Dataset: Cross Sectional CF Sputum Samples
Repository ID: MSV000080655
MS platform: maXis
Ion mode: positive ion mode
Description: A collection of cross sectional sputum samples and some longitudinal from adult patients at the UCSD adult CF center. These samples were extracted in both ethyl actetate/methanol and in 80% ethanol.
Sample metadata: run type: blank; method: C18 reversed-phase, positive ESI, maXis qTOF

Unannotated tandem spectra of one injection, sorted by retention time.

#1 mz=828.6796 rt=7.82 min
# m/z,Height
826.6669,12
656.2536,12
641.6137,11
641.5784,11
571.0051,12
527.3853,11
410.7977,11
332.0326,13
284.0024,11
239.0122,12
207.0267,12
185.0818,11
184.9900,11
184.1123,15
184.0701,100
167.0431,13
140.0658,15
117.0879,16

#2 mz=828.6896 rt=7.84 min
# m/z,Height
828.6805,10
826.6641,25
567.9359,10
481.8913,10
426.9780,11
310.8573,13
307.8574,11
289.9462,11
282.9715,9
277.1199,10
245.1518,10
212.2247,11
208.0033,11
199.0308,11
195.0572,9
184.0732,100
162.0529,10
140.0682,10

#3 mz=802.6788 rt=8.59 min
# m/z,Height
802.6705,13
765.2806,13
738.8307,11
616.8273,11
604.9469,11
568.8367,12
479.8732,12
473.9517,15
356.0595,11
311.1590,14
294.1283,11
232.0595,11
217.0565,11
185.0748,15
184.0728,100
179.0816,11
176.0631,21
104.1193,12

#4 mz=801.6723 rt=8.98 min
# m/z,Height
594.6064,9
522.2577,12
403.9932,8
370.8354,9
365.7614,8
360.8431,8
344.0574,10
334.9116,9
302.9556,11
295.1110,8
288.0336,12
230.9494,8
226.9459,9
185.0750,15
184.0744,100
179.1349,8
164.0099,8
134.0158,9

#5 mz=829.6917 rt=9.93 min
# m/z,Height
693.6896,11
633.8486,11
582.6317,16
527.0575,13
520.7601,14
484.7809,11
427.0649,12
287.2079,11
284.0062,11
219.1176,13
216.9191,17
210.8892,13
196.8607,12
185.0783,11
184.0710,100
168.0410,11
146.9816,11
113.1341,12

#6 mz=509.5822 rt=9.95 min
# m/z,Height
478.6504,41
373.1013,52
362.7641,41
340.1049,45
311.1555,43
293.1439,41
284.8039,44
282.8246,39
242.2782,51
238.9878,40
226.9472,46
223.0961,46
218.9174,73
204.9726,41
203.0560,41
195.1073,47
176.0644,100
116.0728,38

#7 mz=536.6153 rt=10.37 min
# m/z,Height
536.6138,47
480.5156,11
373.1131,10
366.9031,9
331.8592,10
299.3032,27
283.3332,9
283.2845,9
282.2779,100
281.2935,24
245.0898,9
216.9176,15
213.9836,9
204.9841,9
184.8903,10
167.0413,12
160.0349,9
90.9783,9

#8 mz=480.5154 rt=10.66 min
# m/z,Height
480.5195,100
415.7317,13
339.1555,13
337.1101,32
297.2317,12
286.0729,13
285.8074,12
262.1155,12
226.9434,19
216.9293,11
200.2074,14
195.0542,11
148.9301,14
147.0149,12
133.0874,12
90.9819,12
88.9438,11
82.9468,12

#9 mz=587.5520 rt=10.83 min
# m/z,Height
587.5507,100
503.7485,8
494.1218,8
361.2172,8
345.0280,7
314.0130,7
296.9787,8
295.9005,19
283.2744,8
237.0863,7
226.9466,12
218.9199,9
198.8571,8
190.0261,8
184.8875,11
176.0697,8
162.0505,7
87.9792,9

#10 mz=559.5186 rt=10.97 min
# m/z,Height
559.5180,100
299.1296,13
298.9760,13
290.1791,13
284.8055,17
257.1120,14
241.7857,13
234.0162,13
226.9448,20
218.9167,20
216.9278,22
198.9995,13
176.0639,13
162.0474,12
158.9658,15
147.0025,14
117.0877,13
80.9487,13

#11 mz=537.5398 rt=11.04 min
# m/z,Height
518.4749,21
492.5416,21
342.0281,24
332.9639,22
299.3061,44
283.2813,37
282.2772,100
281.2978,27
269.8412,21
218.9140,26
217.0796,23
216.9265,28
208.8889,21
195.9715,19
190.0216,36
158.9639,19
135.0000,20
104.0031,22

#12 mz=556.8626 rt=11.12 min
# m/z,Height
337.1079,46
325.0093,43
269.1457,50
228.0606,50
227.0829,55
226.9489,100
216.9189,85
206.8947,52
184.8841,75
184.0903,53
167.0446,48
162.0504,48
161.0418,47
160.0343,42
140.9019,46
132.9875,52
120.0074,46
87.9789,43

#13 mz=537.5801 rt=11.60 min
# m/z,Height
537.5848,100
362.1700,22
285.2973,45
284.2936,26
282.2807,89
276.7794,20
263.9732,25
216.9173,31
208.8907,21
184.8966,21
177.0894,22
162.9958,21
158.9603,20
150.0143,27
138.9062,21
135.0788,22
90.9764,23
85.9033,20

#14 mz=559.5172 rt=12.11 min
# m/z,Height
559.5223,100
334.1727,12
298.0305,13
293.9299,12
253.9408,14
240.9951,12
230.9851,13
226.9492,29
190.9666,12
190.9227,13
190.0201,13
184.8816,21
176.0561,12
162.9953,14
162.0466,20
158.9630,19
158.0150,16
87.9761,16

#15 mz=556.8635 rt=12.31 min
# m/z,Height
554.5523,69
553.6513,53
509.5493,52
508.5426,71
397.2153,64
371.1670,58
296.9260,61
295.8958,54
271.2760,50
235.0906,51
230.0370,53
226.9483,65
218.9164,58
216.9263,54
216.9176,62
162.9952,61
158.9621,79
80.9486,100

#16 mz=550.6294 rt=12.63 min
# m/z,Height
550.6323,100
508.5453,31
296.3557,15
282.3002,15
233.0723,16
231.0584,16
230.9104,19
226.9521,26
218.9146,17
208.8818,15
202.0153,15
190.0207,16
189.0191,18
183.0137,18
175.9564,16
158.9633,24
147.0153,16
80.9490,19

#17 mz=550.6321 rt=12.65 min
# m/z,Height
550.6317,100
508.5432,19
452.9160,12
270.2768,11
255.0552,21
254.2779,12
248.7356,12
237.8955,11
224.2294,13
218.0187,13
216.9252,13
204.9702,15
197.0954,12
184.8879,12
162.9972,21
106.9663,12
104.0181,12
90.9766,21

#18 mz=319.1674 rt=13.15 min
# m/z,Height
319.1665,100
302.1363,13
278.1401,26
263.1226,17
238.1151,14
236.1040,14
222.0881,15
214.1154,29
213.1132,39
212.1055,14
198.0928,12
184.8904,25
184.0858,14
174.1051,13
160.0904,13
132.1104,12
107.0597,14
82.9447,13

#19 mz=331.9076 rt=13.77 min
# m/z,Height
303.8973,10
303.8627,12
296.1123,9
276.8420,10
269.0062,14
265.9403,11
250.9470,13
248.8697,11
223.9014,16
213.0915,14
197.8826,9
182.9758,10
169.0816,12
150.0587,11
149.0572,100
121.9734,9
116.9611,10
105.0360,16
